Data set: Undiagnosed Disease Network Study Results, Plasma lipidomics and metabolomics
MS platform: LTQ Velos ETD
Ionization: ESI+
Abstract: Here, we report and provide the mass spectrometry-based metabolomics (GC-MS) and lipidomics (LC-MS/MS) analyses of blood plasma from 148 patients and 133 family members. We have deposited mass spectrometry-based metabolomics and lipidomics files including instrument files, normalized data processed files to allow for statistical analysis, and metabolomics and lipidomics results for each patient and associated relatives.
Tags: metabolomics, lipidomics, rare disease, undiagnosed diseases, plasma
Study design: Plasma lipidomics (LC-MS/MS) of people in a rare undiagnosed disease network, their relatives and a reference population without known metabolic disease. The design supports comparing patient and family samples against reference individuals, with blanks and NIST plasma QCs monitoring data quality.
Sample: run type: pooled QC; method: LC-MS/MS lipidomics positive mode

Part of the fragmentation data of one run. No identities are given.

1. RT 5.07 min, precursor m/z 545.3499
355.224 | 13;
393.164 | 35;
394.079 | 17;
415.316 | 18;
447.112 | 14;
449.139 | 36;
450.121 | 57;
455.367 | 13;
457.328 | 16;
468.374 | 18;
469.335 | 26;
485.302 | 33;
486.455 | 18;
487.291 | 29;
488.064 | 18;
489.215 | 23;
501.401 | 12;
509.413 | 21;
510.328 | 26;
526.750 | 33;
527.386 | 100;
528.336 | 80

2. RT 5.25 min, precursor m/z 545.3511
299.903 | 5;
300.853 | 2;
321.942 | 5;
344.012 | 3;
357.204 | 2;
366.256 | 5;
415.283 | 5;
447.148 | 2;
457.297 | 3;
468.324 | 2;
469.298 | 3;
478.080 | 2;
482.305 | 2;
485.069 | 6;
487.384 | 4;
500.611 | 2;
509.849 | 2;
510.460 | 4;
527.210 | 26;
528.247 | 17;
536.125 | 100;
536.858 | 23

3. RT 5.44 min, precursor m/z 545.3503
341.201 | 12;
383.274 | 11;
399.382 | 12;
415.219 | 25;
425.284 | 13;
457.309 | 13;
467.308 | 9;
468.429 | 16;
471.375 | 13;
478.675 | 14;
485.252 | 32;
486.708 | 20;
487.449 | 17;
499.444 | 19;
500.770 | 9;
509.477 | 11;
510.381 | 18;
526.478 | 14;
527.408 | 100;
528.405 | 72;
536.410 | 30;
537.224 | 10

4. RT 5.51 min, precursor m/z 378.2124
85.026 | 9;
97.067 | 42;
99.100 | 68;
101.055 | 21;
111.040 | 26;
113.083 | 26;
115.025 | 44;
125.136 | 9;
131.003 | 9;
141.164 | 23;
157.132 | 31;
159.183 | 11;
231.050 | 9;
248.135 | 32;
262.326 | 16;
290.173 | 19;
318.139 | 21;
332.255 | 10;
342.997 | 27;
359.309 | 19;
360.262 | 77;
361.155 | 100

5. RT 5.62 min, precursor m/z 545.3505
97.037 | 2;
97.041 | 2;
104.108 | 3;
104.964 | 3;
105.872 | 3;
127.900 | 2;
180.143 | 2;
184.074 | 5;
227.255 | 3;
272.259 | 67;
273.262 | 100;
274.265 | 55;
395.084 | 3;
424.353 | 3;
505.896 | 3

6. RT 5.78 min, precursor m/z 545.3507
179.158 | 8;
184.111 | 9;
186.080 | 10;
245.131 | 8;
269.174 | 8;
273.264 | 10;
355.330 | 8;
371.223 | 11;
415.300 | 19;
457.340 | 17;
471.259 | 16;
485.417 | 25;
486.761 | 9;
487.404 | 13;
499.302 | 9;
500.427 | 8;
501.384 | 12;
509.394 | 11;
510.360 | 23;
526.386 | 17;
527.347 | 100;
528.290 | 46

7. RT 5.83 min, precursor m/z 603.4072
133.079 | 6;
177.112 | 6;
221.085 | 3;
235.186 | 3;
255.126 | 3;
265.123 | 5;
277.208 | 16;
279.138 | 4;
299.205 | 4;
303.282 | 3;
309.195 | 4;
321.258 | 19;
353.327 | 2;
403.392 | 2;
409.264 | 3;
447.208 | 2;
471.449 | 3;
491.332 | 32;
515.378 | 11;
545.384 | 100;
559.415 | 12;
585.322 | 6

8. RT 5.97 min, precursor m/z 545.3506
184.101 | 16;
269.051 | 6;
325.246 | 7;
371.181 | 6;
385.344 | 6;
415.179 | 20;
431.301 | 7;
441.370 | 8;
447.303 | 6;
457.357 | 13;
468.348 | 6;
471.330 | 6;
485.258 | 16;
487.203 | 14;
499.277 | 7;
501.298 | 6;
509.386 | 13;
510.281 | 18;
525.448 | 9;
526.411 | 55;
527.373 | 100;
528.281 | 40

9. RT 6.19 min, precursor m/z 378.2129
97.051 | 49;
99.053 | 66;
101.069 | 40;
113.100 | 43;
115.049 | 45;
123.132 | 34;
137.128 | 13;
141.059 | 44;
157.078 | 50;
171.179 | 13;
212.962 | 13;
231.196 | 15;
248.182 | 43;
289.230 | 13;
301.305 | 14;
318.246 | 26;
327.259 | 19;
342.340 | 21;
343.234 | 28;
359.413 | 26;
360.312 | 100;
361.232 | 100

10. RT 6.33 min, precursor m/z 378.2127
97.084 | 48;
99.016 | 82;
101.074 | 44;
109.116 | 14;
111.085 | 31;
113.050 | 37;
115.046 | 70;
123.152 | 24;
137.072 | 13;
141.098 | 29;
142.174 | 15;
157.043 | 40;
159.143 | 17;
230.965 | 16;
248.213 | 29;
289.312 | 11;
315.187 | 11;
318.228 | 28;
343.055 | 31;
359.339 | 24;
360.245 | 98;
361.152 | 100

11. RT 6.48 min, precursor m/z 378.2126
99.011 | 53;
101.062 | 25;
111.144 | 25;
113.152 | 22;
115.060 | 34;
123.156 | 25;
131.160 | 9;
141.107 | 20;
142.142 | 9;
155.140 | 9;
157.064 | 40;
195.193 | 12;
231.130 | 16;
248.216 | 29;
272.317 | 8;
318.198 | 18;
320.321 | 10;
332.355 | 11;
333.274 | 10;
343.223 | 18;
360.266 | 100;
361.153 | 73

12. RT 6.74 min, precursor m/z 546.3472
184.108 | 28;
185.085 | 9;
186.054 | 3;
526.432 | 3;
527.365 | 100;
528.333 | 61;
529.346 | 19

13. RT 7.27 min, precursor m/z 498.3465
104.140 | 2;
184.071 | 98;
185.071 | 38;
186.061 | 23;
478.495 | 4;
479.396 | 73;
480.379 | 100

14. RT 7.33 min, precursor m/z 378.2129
95.075 | 12;
97.008 | 32;
99.068 | 43;
101.127 | 17;
109.059 | 12;
111.031 | 18;
113.149 | 24;
115.054 | 26;
123.110 | 24;
141.120 | 21;
155.151 | 20;
157.105 | 45;
159.022 | 13;
195.194 | 16;
230.959 | 12;
247.951 | 29;
318.154 | 23;
342.106 | 12;
343.201 | 22;
359.429 | 25;
360.309 | 100;
361.179 | 64

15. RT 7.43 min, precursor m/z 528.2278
96.081 | 100;
184.074 | 97;
387.290 | 5;
469.271 | 2;
510.384 | 2;
528.229 | 22

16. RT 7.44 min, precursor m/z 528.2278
184.083 | 65;
241.225 | 5;
283.273 | 2;
377.128 | 2;
378.253 | 10;
387.309 | 12;
448.262 | 4;
469.333 | 2;
472.199 | 11;
509.586 | 6;
510.403 | 100;
511.310 | 14

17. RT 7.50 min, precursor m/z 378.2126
99.062 | 35;
101.092 | 18;
109.148 | 11;
111.079 | 17;
113.076 | 24;
115.073 | 32;
137.134 | 10;
141.043 | 12;
157.137 | 35;
159.136 | 9;
196.178 | 18;
248.210 | 19;
290.291 | 10;
318.229 | 17;
320.231 | 11;
321.184 | 13;
322.139 | 27;
342.378 | 10;
343.343 | 30;
359.678 | 11;
360.302 | 74;
361.213 | 100

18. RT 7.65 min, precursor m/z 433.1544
159.062 | 3;
215.135 | 10;
223.046 | 8;
245.074 | 10;
271.236 | 9;
279.139 | 28;
321.015 | 26;
335.162 | 72;
377.086 | 100;
397.416 | 3;
415.290 | 32;
416.265 | 7

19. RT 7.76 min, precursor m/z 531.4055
184.072 | 34;
185.068 | 12;
186.080 | 6;
511.432 | 4;
512.454 | 91;
513.413 | 100

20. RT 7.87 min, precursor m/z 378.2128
85.052 | 10;
97.079 | 32;
99.035 | 53;
101.079 | 19;
111.010 | 18;
113.114 | 26;
123.121 | 18;
125.067 | 14;
141.097 | 22;
155.079 | 9;
157.073 | 36;
195.123 | 38;
196.220 | 12;
248.237 | 28;
290.211 | 11;
315.088 | 16;
318.054 | 29;
342.252 | 15;
343.212 | 24;
359.372 | 22;
360.285 | 99;
361.204 | 100

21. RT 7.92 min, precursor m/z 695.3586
293.145 | 7;
365.180 | 8;
435.183 | 4;
481.484 | 4;
495.354 | 8;
507.333 | 8;
521.326 | 4;
523.368 | 4;
535.399 | 5;
565.382 | 10;
591.166 | 7;
607.531 | 10;
621.393 | 5;
635.558 | 13;
637.306 | 15;
656.970 | 7;
660.418 | 7;
677.556 | 18;
678.594 | 7;
684.086 | 4;
686.755 | 100;
689.662 | 5

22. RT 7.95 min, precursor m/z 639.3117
337.024 | 3;
338.028 | 3;
339.030 | 2;
393.088 | 5;
394.090 | 8;
395.092 | 7;
470.123 | 2;
471.125 | 3;
525.181 | 2;
526.185 | 16;
527.187 | 30;
582.247 | 26;
583.250 | 100;
639.312 | 16

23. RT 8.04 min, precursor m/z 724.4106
406.393 | 16;
408.237 | 15;
533.445 | 16;
591.526 | 15;
594.411 | 26;
603.352 | 22;
618.110 | 35;
621.433 | 18;
635.553 | 18;
638.432 | 19;
650.556 | 15;
663.425 | 37;
664.450 | 41;
665.437 | 31;
666.541 | 30;
677.633 | 16;
680.418 | 22;
689.496 | 30;
694.071 | 20;
705.581 | 33;
706.524 | 100;
707.488 | 65

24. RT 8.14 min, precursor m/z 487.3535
346.325 | 20;
426.352 | 3;
443.423 | 2;
468.542 | 3;
469.360 | 100;
470.260 | 3

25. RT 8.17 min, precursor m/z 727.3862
123.042 | 3;
181.084 | 2;
195.099 | 2;
369.183 | 11;
557.207 | 7;
613.270 | 45;
614.276 | 6;
669.332 | 100;
670.337 | 19;
727.386 | 28

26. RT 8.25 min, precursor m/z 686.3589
386.244 | 6;
401.288 | 4;
431.064 | 3;
556.362 | 2;
626.459 | 3;
628.529 | 2;
651.411 | 6;
668.181 | 11;
669.411 | 100;
677.278 | 3

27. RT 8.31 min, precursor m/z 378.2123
97.110 | 32;
99.086 | 53;
101.136 | 24;
111.121 | 22;
113.114 | 40;
115.070 | 36;
123.106 | 22;
139.097 | 12;
141.130 | 21;
151.145 | 10;
155.109 | 10;
157.036 | 41;
195.126 | 20;
196.229 | 13;
231.159 | 10;
248.282 | 22;
318.267 | 68;
319.310 | 10;
333.342 | 11;
343.143 | 28;
360.418 | 100;
361.254 | 73

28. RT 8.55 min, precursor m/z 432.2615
123.070 | 6;
279.176 | 5;
291.198 | 4;
303.175 | 6;
317.241 | 6;
319.159 | 6;
320.813 | 4;
322.961 | 5;
335.170 | 4;
345.194 | 9;
373.199 | 15;
375.338 | 9;
389.289 | 8;
391.294 | 5;
397.306 | 16;
398.268 | 7;
404.327 | 5;
405.456 | 9;
414.395 | 18;
415.324 | 100;
416.231 | 67;
424.703 | 6

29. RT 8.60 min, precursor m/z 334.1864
97.109 | 24;
99.104 | 32;
101.054 | 24;
111.088 | 13;
113.108 | 18;
115.146 | 17;
125.115 | 7;
131.126 | 8;
139.165 | 6;
149.144 | 12;
157.048 | 22;
167.186 | 13;
169.025 | 31;
171.072 | 32;
215.138 | 12;
271.197 | 8;
274.179 | 7;
289.260 | 8;
299.352 | 11;
306.316 | 7;
316.277 | 62;
317.164 | 100

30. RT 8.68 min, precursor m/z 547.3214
146.982 | 100;
147.985 | 3;
341.306 | 41;
342.310 | 26;
487.280 | 53;
488.284 | 41
